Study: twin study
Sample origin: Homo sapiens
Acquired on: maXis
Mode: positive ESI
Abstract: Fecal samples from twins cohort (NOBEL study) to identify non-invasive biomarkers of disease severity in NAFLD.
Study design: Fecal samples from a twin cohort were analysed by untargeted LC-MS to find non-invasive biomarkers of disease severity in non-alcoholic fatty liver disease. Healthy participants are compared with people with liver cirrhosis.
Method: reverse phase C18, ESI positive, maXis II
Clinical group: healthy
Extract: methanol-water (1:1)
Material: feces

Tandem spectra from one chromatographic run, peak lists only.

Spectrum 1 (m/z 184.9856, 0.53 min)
top (> 60 %): 114.9555 / 125.9633 / 155.9724 / 175.9857 / 179.9805 | high (25–60 %): 115.9622 / 116.9726 / 117.9593 / 118.9680 / 132.9679 / 133.9760 / 148.9615 / 150.9668 / 153.9554 / 157.9780 / 159.9680 / 161.9697 / 164.9576 / 178.9904 / 184.9847 | mid (5–25 %): 100.9567 / 102.9422 / 126.9652 / 132.0798 / 140.9519 / 143.9549 / 154.9632 / 177.9815

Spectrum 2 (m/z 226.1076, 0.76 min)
top (> 60 %): 226.1093 | high (25–60 %): 101.0591 | mid (5–25 %): 83.0454 / 116.9754 / 126.0234 / 126.0539 / 139.1014 / 143.9564 / 160.9527 / 196.0854 / 204.9761 / 210.0630

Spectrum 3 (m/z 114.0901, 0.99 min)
top (> 60 %): 114.0891 | mid (5–25 %): 90.9472 / 97.0570

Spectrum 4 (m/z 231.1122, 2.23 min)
top (> 60 %): 158.0984 / 214.0845 | high (25–60 %): 143.0724 / 188.0719 | mid (5–25 %): 84.0727 / 118.0620 / 119.0310 / 130.0621 / 131.0662 / 133.0734 / 134.0092 / 140.0893 / 144.0794 / 147.0573 / 154.0640 / 157.0905 / 159.0995 / 168.0826 / 169.0893 / 171.0830 / 181.0390 / 183.8102 / 187.1266 / 188.1313 / 189.0668 / 190.0867 / 199.1270 / 215.0896

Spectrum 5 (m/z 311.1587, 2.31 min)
top (> 60 %): 309.1806 / 311.1610 | mid (5–25 %): 209.1275 | low (≤ 5 %): 129.0916 / 181.0520 / 192.0658 / 211.0983 / 274.0966 / 275.0896 / 287.1456 / 293.1527

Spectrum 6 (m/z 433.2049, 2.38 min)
top (> 60 %): 433.2032 | mid (5–25 %): 84.0789 / 85.0472 / 96.0536 / 117.0759 / 118.0856 / 141.0709 / 148.0839 / 175.0609 / 176.0745 / 178.0888 / 188.0658 / 196.0629 / 201.0371 / 207.1100 / 208.0998 / 211.1465 / 217.0669 / 219.0657 / 238.1664 / 251.1481 / 275.0549 / 312.0861 / 324.0731 / 326.6679 / 349.1330 / 379.0628 / 423.1764

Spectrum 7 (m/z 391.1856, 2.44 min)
top (> 60 %): 391.1842 | high (25–60 %): 273.1239 | mid (5–25 %): 162.0936 / 169.0731 / 191.0840 / 245.1117 / 287.0906 / 291.1233 / 373.1795 / 389.2100 | low (≤ 5 %): 75.0300 / 120.0781 / 127.0950 / 133.0355 / 147.0572 / 147.1125 / 168.0956 / 174.0662 / 182.0875 / 192.1037 / 218.1459 / 244.0938 / 273.0448 / 275.0959 / 296.0582 / 320.1573 / 336.2229 / 389.1702

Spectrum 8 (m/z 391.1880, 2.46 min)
top (> 60 %): 391.1854 | high (25–60 %): 273.1227 | mid (5–25 %): 130.0876 / 143.0710 / 145.0807 / 147.0441 / 148.0640 / 173.0712 / 178.1178 / 185.0703 / 186.0780 / 214.1548 / 215.0939 / 224.1082 / 246.0860 / 254.0472 / 259.1471 / 262.1257 / 273.1589 / 291.1331 / 308.1439 / 309.1231 / 315.1295 / 320.8584 / 330.1335 / 357.0903 / 366.2836 / 389.1776

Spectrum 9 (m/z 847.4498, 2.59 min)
top (> 60 %): 847.4515 | low (≤ 5 %): 114.1050 / 126.0572 / 137.0251 / 147.0759 / 186.0823 / 190.0956 / 198.0900 / 217.0848 / 245.9419 / 258.0927 / 287.1488 / 293.1111 / 295.1426 / 309.0574 / 362.1292 / 417.2098 / 433.1458 / 453.1871 / 484.1672 / 509.2615 / 513.2856 / 519.6654 / 712.3685 / 825.3352 / 826.4838 / 843.4833 / 845.3773

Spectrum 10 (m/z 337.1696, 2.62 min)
top (> 60 %): 163.0936 / 189.0445 / 207.0534 / 235.1001 / 251.0815 / 290.1207 / 291.1249 / 335.1716 | high (25–60 %): 89.0372 / 89.0495 / 93.0649 / 94.0703 / 111.1234 / 132.0790 / 140.0159 / 155.0969 / 157.0845 / 162.1190 / 164.0664 / 177.1254 / 187.1103 / 189.1295 / 191.0612 / 219.1066 / 237.1152 / 240.0433 / 240.1105 / 289.1764

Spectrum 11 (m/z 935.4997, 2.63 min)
top (> 60 %): 935.5078 | low (≤ 5 %): 144.0590 / 147.0740 / 155.0711 / 155.1618 / 164.0688 / 172.1562 / 180.1069 / 182.0807 / 191.0856 / 194.0833 / 201.0993 / 230.1605 / 248.0624 / 264.1337 / 283.0631 / 287.1467 / 297.0760 / 317.1838 / 447.2238 / 479.1931 / 481.1465 / 517.2286 / 523.2086 / 545.6903 / 809.3258 / 931.5406 / 932.4891

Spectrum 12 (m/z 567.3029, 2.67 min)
top (> 60 %): 567.2985 | high (25–60 %): 564.2903 | mid (5–25 %): 89.0583 / 133.0850 / 177.1156 / 251.0796 / 331.1738 / 393.2064 / 564.7876 / 565.2859 | low (≤ 5 %): 87.0419 / 111.0473 / 131.0682 / 135.0726 / 155.0688 / 163.0256 / 173.0764 / 175.0962 / 181.0372 / 233.0696 / 261.1297 / 277.0939 / 287.1537 / 321.1170 / 375.2017 / 437.2376 / 481.2588 / 565.7826

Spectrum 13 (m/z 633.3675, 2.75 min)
top (> 60 %): 343.1652 / 344.1716 | mid (5–25 %): 89.0536 / 113.0616 / 133.0862 / 164.0718 / 195.0897 / 209.1160 / 211.1250 / 223.1267 / 225.1380 / 269.1355 / 270.1341 / 271.1491 / 283.1459 / 284.1502 / 285.1604 / 329.1479 / 345.1841 / 512.2369 | low (≤ 5 %): 111.0423 / 177.1141 / 180.1073 / 196.1082 / 210.1110 / 237.1030 / 307.1583 / 630.3267

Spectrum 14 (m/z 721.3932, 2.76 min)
top (> 60 %): 721.3920 | high (25–60 %): 89.0581 / 133.0854 | mid (5–25 %): 87.0453 / 177.1083 / 207.0527 / 277.0948 / 349.1852 / 393.2065 / 419.2265 / 437.2332 / 481.2629 / 525.2821 / 696.8607 / 718.3835 / 718.8856 / 719.3809 / 719.8814 | low (≤ 5 %): 137.0630 / 145.0146 / 186.0936 / 188.1152 / 199.0755 / 243.1215 / 376.2008 / 463.2522 / 710.4029 / 711.4081

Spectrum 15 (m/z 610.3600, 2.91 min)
top (> 60 %): 610.3640 | high (25–60 %): 168.1006 | mid (5–25 %): 108.0803 / 126.0906 / 150.0908 / 233.1672 / 485.2795 | low (≤ 5 %): 83.0836 / 166.0796 / 180.0998 / 196.0982 / 211.1165 / 213.1377 / 239.1652 / 257.0651 / 258.1598 / 261.0994 / 288.1568 / 293.1754 / 299.0532 / 303.1765 / 342.1763 / 343.1761 / 358.1801 / 468.2644 / 486.2820 / 594.3433 / 607.2057

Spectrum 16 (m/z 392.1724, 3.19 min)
top (> 60 %): 207.0887 / 235.0982 | high (25–60 %): 165.0696 / 178.0783 / 179.0820 / 180.0784 / 181.0818 / 190.0638 / 205.0750 / 206.0840 / 377.2857 | mid (5–25 %): 115.0589 / 141.0701 / 152.0614 / 154.0730 / 168.0916 / 169.0502 / 170.1094 / 179.0623 / 191.0765 / 192.0674 / 202.0509 / 207.0576 / 223.0863 / 236.1030 / 277.1001 / 334.1680 / 372.2710

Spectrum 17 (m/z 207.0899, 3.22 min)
top (> 60 %): 207.0917 | mid (5–25 %): 139.0544 / 142.9961 / 147.1035 / 150.0610 / 152.0600 / 155.0388 / 163.0468 / 165.0670 / 175.0210 / 175.1152 / 179.0677 / 180.0824 / 181.0881 / 187.0401 / 190.0632 / 191.0665 / 204.0547 | low (≤ 5 %): 166.0702

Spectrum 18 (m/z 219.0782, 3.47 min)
top (> 60 %): 192.0792 / 203.0573 | high (25–60 %): 205.0477 | mid (5–25 %): 130.0398 / 157.0548 / 161.9990 / 164.0457 / 178.0636 / 180.0897 / 185.0489 / 190.0385 / 190.0611 / 191.0655 / 192.9146 / 193.0898 / 194.0593 / 198.0759 / 204.0561 / 205.0728 / 207.0801

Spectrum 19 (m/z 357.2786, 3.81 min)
top (> 60 %): 357.2789 | mid (5–25 %): 107.0846 / 109.0987 / 120.0800 / 121.1057 / 133.1024 / 135.1180 / 143.1048 / 147.1138 / 149.1247 / 161.1248 / 163.1108 / 167.1048 / 195.1410 / 201.1660 / 215.1796 / 225.1711 / 229.1918 / 235.1670 / 243.2135 / 247.1708 / 261.1843 / 262.1864 / 263.2136 / 275.2002 / 338.1573 / 339.2742 / 355.2714

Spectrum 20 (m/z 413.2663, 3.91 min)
top (> 60 %): 413.2679 | mid (5–25 %): 133.1018 / 147.1213 / 157.0987 / 160.0777 / 160.1132 / 163.0273 / 178.9892 / 189.1648 / 205.1205 / 207.0932 / 224.1193 / 297.2062 / 307.1002 / 331.2370 / 380.9839 / 411.2175 | low (≤ 5 %): 141.0679 / 204.1783 / 310.2613

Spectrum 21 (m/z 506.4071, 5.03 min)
top (> 60 %): 506.4056 | mid (5–25 %): 104.1060 | low (≤ 5 %): 85.0669 / 86.0941 / 104.0733 / 132.0995 / 133.1040 / 203.1442 / 209.8755 / 229.0900 / 241.1766 / 255.0110 / 273.1848 / 287.9524 / 292.2197 / 318.1179 / 362.9686 / 384.7983 / 388.2963 / 401.1754 / 445.2477 / 451.4934 / 471.2279 / 475.2748 / 475.8416 / 483.3618 / 503.3613 / 504.1493

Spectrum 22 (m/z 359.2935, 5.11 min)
top (> 60 %): 359.2977 | mid (5–25 %): 95.0843 / 109.0989 / 119.0845 / 123.1168 / 135.1171 / 149.1294 / 151.1093 / 153.0895 / 163.1484 / 169.1184 / 177.1235 / 177.1617 / 178.1646 / 189.1587 / 191.1817 / 195.1360 / 205.1933 / 209.1507 / 223.1714 / 245.2234 / 249.1878 / 259.2011 / 263.2008 / 303.2289 / 323.2739 / 341.2824 / 342.2859

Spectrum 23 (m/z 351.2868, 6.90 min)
top (> 60 %): 351.2884 | high (25–60 %): 349.2692 | mid (5–25 %): 105.0693 / 117.0716 / 139.9851 / 165.1283 / 184.0747 / 191.0147 / 191.0668 / 199.0298 / 293.1969 / 294.2115 / 308.1591 / 310.1362 / 349.1769 | low (≤ 5 %): 119.0763 / 348.1873

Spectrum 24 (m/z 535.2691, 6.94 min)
top (> 60 %): 535.2709 | mid (5–25 %): 375.1576 / 389.1760 / 390.1853 / 403.1817 / 405.2103 / 407.2206 / 419.2260 / 432.1896 / 433.1996 / 433.2386 / 434.2044 / 434.2447 / 435.2560 / 447.2190 / 507.2675 | low (≤ 5 %): 310.1332 / 359.1329 / 374.1478 / 418.1807 / 420.2406 / 436.2613 / 437.2606 / 448.2102 / 461.2173 / 463.2798 / 477.2265 / 491.2061

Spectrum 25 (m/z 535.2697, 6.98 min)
top (> 60 %): 535.2695 | high (25–60 %): 405.2069 | mid (5–25 %): 378.1894 / 389.1738 / 390.1771 / 391.1881 / 392.1948 / 403.1903 / 404.2014 / 406.2107 / 407.2217 / 418.1796 / 419.2203 / 420.2285 / 421.2305 / 422.2390 / 433.2067 / 433.2306 / 435.2557 / 436.2552 / 437.2692 / 447.2192 / 448.2236 / 449.2327 / 450.2316 / 506.2296 / 507.2710 / 509.3056

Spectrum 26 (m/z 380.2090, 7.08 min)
top (> 60 %): 339.1788 | high (25–60 %): 189.0036 / 203.0226 / 337.1625 / 357.1891 | mid (5–25 %): 130.9978 / 140.9816 / 157.0135 / 170.9856 / 174.9921 / 176.9815 / 191.0016 / 199.0212 / 200.9962 / 205.0143 / 213.0157 / 213.0432 / 218.9982 / 237.1093 / 249.2122 / 335.1500 / 340.1888 / 341.1497 / 341.1808 / 347.9857 / 355.8234 / 359.1858 / 380.2073

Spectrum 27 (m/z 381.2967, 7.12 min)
top (> 60 %): 381.2962 | mid (5–25 %): 339.1833 / 341.1791 | low (≤ 5 %): 91.0590 / 143.0000 / 171.9981 / 176.9860 / 181.1574 / 184.9800 / 185.0131 / 189.0064 / 199.0026 / 199.0227 / 203.0208 / 209.0835 / 213.0407 / 215.0208 / 219.0406 / 223.0937 / 227.0490 / 255.0894 / 337.1646 / 340.1859 / 342.1840 / 357.1928 / 358.1967 / 359.1942 / 379.3149

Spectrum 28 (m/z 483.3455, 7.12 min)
top (> 60 %): 483.3436 | mid (5–25 %): 129.0584 / 129.9874 / 136.0894 / 142.9971 / 147.9844 / 186.0594 / 193.0885 / 227.1039 / 319.2602 / 320.2708 / 361.2083 / 362.1506 / 380.9698 / 397.2291 / 463.3523 / 481.3664 | low (≤ 5 %): 145.1365 / 194.8889 / 195.0286 / 209.8790 / 219.9937 / 281.1365 / 311.0540 / 314.2697 / 340.1736 / 342.1910 / 347.6770

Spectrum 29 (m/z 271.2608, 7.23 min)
top (> 60 %): 271.2648 | mid (5–25 %): 75.9410 / 84.0896 / 85.1029 / 86.1001 / 89.0673 / 97.0635 / 101.0589 / 107.0769 / 111.0788 / 135.1170 / 149.1236 / 167.1464 / 187.1677 / 188.1753 / 196.1865 / 215.2119 / 223.2029 / 228.9392 / 234.2292 / 237.2211 / 252.1273 / 269.1417 | low (≤ 5 %): 247.2001 / 251.2281 / 268.9021

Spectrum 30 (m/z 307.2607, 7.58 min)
top (> 60 %): 307.2576 | mid (5–25 %): 220.0920 / 247.1496 / 295.1288 / 305.2135 | low (≤ 5 %): 123.0778 / 125.1316 / 172.0586 / 181.1247 / 195.0444 / 212.2007 / 223.0917 / 305.1045 / 305.1631 / 305.2823 / 305.3056

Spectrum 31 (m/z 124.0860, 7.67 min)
top (> 60 %): 124.0861 | mid (5–25 %): 124.0379

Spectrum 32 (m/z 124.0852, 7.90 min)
top (> 60 %): 124.0877 | mid (5–25 %): 123.5914 / 123.6925 / 123.9515 / 124.0366 / 124.3316 | low (≤ 5 %): 124.2613

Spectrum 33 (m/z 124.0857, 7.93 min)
top (> 60 %): 124.0865 | mid (5–25 %): 83.0583 / 85.0270 / 97.0190 | low (≤ 5 %): 102.9543 / 112.0355

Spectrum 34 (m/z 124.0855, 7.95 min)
top (> 60 %): 124.0857 | mid (5–25 %): 83.0578

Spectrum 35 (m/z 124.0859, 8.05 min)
top (> 60 %): 124.0850 | mid (5–25 %): 83.0581

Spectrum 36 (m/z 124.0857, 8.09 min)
top (> 60 %): 124.0858 | mid (5–25 %): 83.0614 | low (≤ 5 %): 116.9715

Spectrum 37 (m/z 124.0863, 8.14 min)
top (> 60 %): 124.0851 | mid (5–25 %): 106.0566

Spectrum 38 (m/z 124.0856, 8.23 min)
top (> 60 %): 124.0859 | mid (5–25 %): 83.0572

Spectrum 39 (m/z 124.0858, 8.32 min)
top (> 60 %): 124.0847 | low (≤ 5 %): 83.0599

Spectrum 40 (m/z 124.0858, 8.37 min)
top (> 60 %): 124.0850 | low (≤ 5 %): 84.0321 / 88.0018

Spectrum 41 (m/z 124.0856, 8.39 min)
top (> 60 %): 124.0856 | mid (5–25 %): 123.9633 | low (≤ 5 %): 124.0349 / 124.0578

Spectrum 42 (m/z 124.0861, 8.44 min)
top (> 60 %): 124.0864 | mid (5–25 %): 83.0589

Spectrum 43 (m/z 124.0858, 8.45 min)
top (> 60 %): 124.0860 | mid (5–25 %): 107.0573 | low (≤ 5 %): 96.0451 / 96.0780 / 97.0084

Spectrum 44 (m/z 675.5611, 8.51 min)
top (> 60 %): 357.2800 | high (25–60 %): 358.2832 | mid (5–25 %): 121.0993 / 201.1650 / 215.1796 / 265.2507 / 283.2649 / 284.2743 / 339.2690 | low (≤ 5 %): 133.1006 / 135.1167 / 147.1161 / 163.1488 / 195.1379 / 247.1633 / 311.2777

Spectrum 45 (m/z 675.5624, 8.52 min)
top (> 60 %): 357.2803 | mid (5–25 %): 283.2639 / 311.2724 / 339.2706 / 358.2873 | low (≤ 5 %): 83.0836 / 109.1003 / 135.1185 / 149.1351 / 161.1321 / 261.1882 / 265.2565 / 275.2045 / 359.2851 / 375.2886

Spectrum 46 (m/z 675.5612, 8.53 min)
top (> 60 %): 357.2802 | mid (5–25 %): 147.1148 / 265.2553 / 283.2616 / 339.2654 / 358.2853 | low (≤ 5 %): 83.0844 / 135.1155 / 145.1006 / 149.1308 / 163.1546 / 207.1383 / 215.1783 / 247.1660 / 249.1876 / 311.2757 / 321.2559 / 673.5239 / 673.6081

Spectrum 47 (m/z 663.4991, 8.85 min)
top (> 60 %): 663.4940 | mid (5–25 %): 128.0286 / 421.2735 / 576.4655 | low (≤ 5 %): 118.9441 / 148.0868 / 184.0514 / 198.2213 / 222.0509 / 316.2154 / 334.2406 / 341.2628 / 375.2214 / 382.2898 / 403.2616 / 411.3676 / 442.2230 / 463.3698 / 558.4402 / 577.4484 / 578.6619 / 623.4119 / 633.5140 / 645.4451 / 645.5099 / 660.6265 / 661.4553 / 661.5674

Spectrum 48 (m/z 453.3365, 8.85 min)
top (> 60 %): 187.0371 / 453.3378 | mid (5–25 %): 188.0385

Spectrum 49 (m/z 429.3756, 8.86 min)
top (> 60 %): 165.0910 / 429.3774 | high (25–60 %): 163.1137 / 177.0895 | mid (5–25 %): 81.0658 / 85.1023 / 111.0883 / 121.0710 / 121.0991 / 137.1023 / 147.1154 / 149.0986 / 165.0527 / 166.0963 / 167.0556 / 167.0723 / 187.1106 / 189.0930 / 191.1094 / 193.0856 / 203.1067 / 205.1218 / 219.1831 / 233.1649 / 303.2261 / 331.2225 / 359.3032 / 427.2117

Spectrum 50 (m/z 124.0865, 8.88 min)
top (> 60 %): 124.0872 | mid (5–25 %): 123.0924 / 124.0374 | low (≤ 5 %): 123.0759 / 123.9641 / 124.0593 / 124.1549

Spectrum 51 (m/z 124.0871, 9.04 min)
top (> 60 %): 124.0873 | low (≤ 5 %): 83.0665
